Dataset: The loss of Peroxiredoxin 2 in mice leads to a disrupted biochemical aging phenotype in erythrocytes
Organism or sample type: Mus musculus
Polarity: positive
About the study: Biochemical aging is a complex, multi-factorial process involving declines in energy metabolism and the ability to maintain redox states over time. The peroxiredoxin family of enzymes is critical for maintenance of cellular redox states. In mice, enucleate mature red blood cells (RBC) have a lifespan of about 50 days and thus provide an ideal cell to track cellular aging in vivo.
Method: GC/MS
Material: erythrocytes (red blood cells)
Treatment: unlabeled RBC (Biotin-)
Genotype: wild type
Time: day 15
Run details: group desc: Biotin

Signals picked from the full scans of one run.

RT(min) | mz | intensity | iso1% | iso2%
14.73 | 280.3 | 1.1e5 | - | -
14.73 | 242.3 | 1.0e5 | - | -
14.73 | 303.3 | 1.0e5 | - | -
14.73 | 271.8 | 9.2e4 | - | -
14.73 | 425.4 | 7.8e4 | - | -
14.73 | 349.1 | 7.1e4 | - | -
14.73 | 349.8 | 7.1e4 | - | -
14.73 | 448.5 | 6.9e4 | - | -
14.73 | 362.5 | 6.8e4 | - | -
14.73 | 236.4 | 6.4e4 | - | -
14.73 | 268.1 | 6.4e4 | - | -
14.73 | 54.2 | 2.7e5 | - | -
14.73 | 299.3 | 2.6e5 | - | -
14.73 | 168.2 | 2.6e5 | - | -
14.73 | 364.9 | 2.5e5 | - | -
14.73 | 456.4 | 2.4e5 | - | -
14.73 | 254.0 | 2.3e5 | - | -
14.73 | 182.2 | 2.3e5 | - | -
14.73 | 226.7 | 2.3e5 | - | -
14.73 | 314.2 | 2.1e5 | - | -
14.73 | 65.1 | 2.0e5 | - | -
14.73 | 250.2 | 1.9e5 | - | -
14.73 | 429.1 | 1.8e5 | - | -
14.73 | 244.4 | 1.8e5 | - | -
14.73 | 66.0 | 1.8e5 | - | -
14.73 | 312.4 | 1.6e5 | - | -
14.73 | 254.5 | 1.6e5 | - | -
14.73 | 338.9 | 1.4e5 | - | -
14.73 | 441.4 | 1.4e5 | - | -
14.73 | 180.7 | 1.1e5 | - | -
14.73 | 345.3 | 1.0e5 | - | -
14.73 | 87.2 | 9.3e4 | - | -
14.73 | 225.2 | 9.0e4 | - | -
14.73 | 401.2 | 8.4e4 | 38 | -
14.73 | 453.6 | 7.1e4 | - | -
14.73 | 325.9 | 1.7e5 | - | -
14.73 | 224.3 | 8.1e4 | - | -
14.73 | 363.1 | 6.9e4 | - | -
14.75 | 215.5 | 7.2e4 | - | -
14.75 | 330.8 | 6.1e4 | - | -
14.76 | 117.3 | 9.3e4 | - | -
14.76 | 120.8 | 8.9e4 | - | -
14.76 | 123.4 | 6.0e4 | - | -
14.76 | 96.8 | 8.6e4 | - | -
14.78 | 203.4 | 7.0e4 | - | -
14.78 | 340.2 | 1.2e5 | - | -
14.78 | 327.9 | 6.9e4 | - | -
14.79 | 189.1 | 6.5e4 | - | -
14.79 | 399.1 | 6.1e4 | - | -
14.80 | 221.8 | 7.6e4 | - | -
14.80 | 117.1 | 1.1e5 | - | -
14.81 | 285.2 | 7.1e4 | - | -
14.81 | 161.1 | 6.4e4 | - | -
14.81 | 223.2 | 6.3e4 | - | -
14.81 | 354.9 | 2.0e5 | - | -
14.81 | 205.5 | 1.7e5 | - | -
14.81 | 329.2 | 7.6e4 | - | -
14.81 | 203.9 | 6.0e4 | - | -
14.81 | 129.3 | 1.1e5 | - | -
14.81 | 179.2 | 7.2e4 | - | -
14.81 | 195.2 | 7.0e4 | - | -
14.81 | 431.1 | 6.8e4 | - | -
14.82 | 132.7 | 1.7e5 | - | -
14.82 | 128.7 | 6.2e4 | - | -
14.83 | 204.6 | 1.4e5 | - | -
14.83 | 72.1 | 1.3e5 | - | -
14.83 | 69.1 | 1.0e5 | - | -
14.83 | 324.4 | 8.1e4 | - | -
14.84 | 428.7 | 9.7e4 | - | -
14.85 | 265.1 | 1.2e5 | - | -
14.85 | 96.7 | 6.9e4 | - | -
14.85 | 268.1 | 6.7e4 | - | -
14.86 | 356.2 | 7.5e4 | - | -
14.86 | 206.0 | 1.5e5 | - | -
14.86 | 205.2 | 1.4e5 | - | -
14.86 | 132.4 | 1.0e5 | - | -
14.86 | 70.8 | 6.4e4 | - | -
14.86 | 416.1 | 6.2e4 | - | -
14.87 | 146.1 | 1.2e5 | - | -
14.87 | 117.1 | 7.9e4 | - | -
14.87 | 221.1 | 1.8e5 | - | -
14.87 | 209.9 | 6.0e4 | - | -
14.88 | 343.3 | 1.1e5 | - | -
14.88 | 280.1 | 9.5e4 | - | -
14.88 | 285.1 | 8.0e4 | 26 | -
14.88 | 206.3 | 2.5e5 | - | -
14.88 | 253.1 | 7.7e4 | - | -
14.88 | 313.0 | 6.2e4 | - | -
14.89 | 280.6 | 2.3e5 | - | -
14.89 | 95.4 | 1.0e5 | - | -
14.89 | 284.2 | 7.9e4 | - | -
14.89 | 205.4 | 1.5e5 | - | -
14.89 | 197.1 | 7.3e4 | - | -
14.89 | 203.3 | 6.8e4 | - | -
14.90 | 91.1 | 7.7e4 | - | -
14.90 | 129.1 | 7.7e4 | - | -
14.90 | 269.1 | 7.2e4 | - | -
14.90 | 328.1 | 6.7e4 | - | -
14.90 | 161.1 | 6.0e4 | - | -
14.91 | 96.8 | 6.9e4 | - | -
